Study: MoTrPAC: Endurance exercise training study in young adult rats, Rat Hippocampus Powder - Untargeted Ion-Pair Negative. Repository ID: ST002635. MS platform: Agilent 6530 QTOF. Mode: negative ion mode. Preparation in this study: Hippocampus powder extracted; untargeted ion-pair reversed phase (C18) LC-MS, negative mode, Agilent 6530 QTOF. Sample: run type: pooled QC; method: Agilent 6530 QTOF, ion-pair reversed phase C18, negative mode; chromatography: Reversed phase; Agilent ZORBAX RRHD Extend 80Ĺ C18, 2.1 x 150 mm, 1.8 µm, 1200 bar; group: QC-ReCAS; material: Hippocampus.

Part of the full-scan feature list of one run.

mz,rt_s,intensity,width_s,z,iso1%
622.071,562,1.3e3,6,-,-
693.988,562,7.6e2,9,-,-
707.016,563,2.0e3,9,1,48
732.041,563,1.5e3,8,-,-
922.073,563,1.4e3,4,-,-
933.064,563,1.1e3,7,2,69
663.014,563,1.1e3,7,-,-
953.135,563,1.0e3,9,-,-
791.995,563,7.2e2,14,-,-
1170.125,563,7.0e2,7,-,-
650.033,564,2.6e3,9,1,25
704.041,564,1.8e3,8,-,-
726.029,564,1.5e3,9,1,53
839.288,564,1.3e3,9,1,57
967.967,564,1.2e3,9,-,-
706.002,564,1.1e3,8,-,-
800.015,564,8.6e2,8,-,-
953.577,564,8.5e2,6,-,-
797.240,564,7.8e2,9,-,-
727.980,564,7.8e2,9,-,-
997.100,566,1.1e3,10,-,-
729.004,566,1.1e3,7,-,-
1015.093,566,1.0e3,4,-,-
735.016,566,9.9e2,11,-,-
876.974,566,7.6e2,8,-,-
924.267,567,2.4e3,8,1,32
535.037,567,1.6e3,7,-,-
133.014,567,7.8e2,7,-,-
882.990,568,2.1e3,11,1,29
975.118,568,1.1e3,11,-,-
715.040,568,9.6e2,8,-,-
825.086,568,9.1e2,8,-,-
799.016,568,9.0e2,11,-,-
803.101,568,6.9e2,6,-,-
869.032,569,6.7e2,9,-,-
1052.944,570,9.0e2,15,-,-
673.052,571,7.0e2,7,-,-
505.001,575,6.8e2,9,-,-
618.086,576,8.4e2,6,-,-
750.003,578,2.4e3,7,1,30
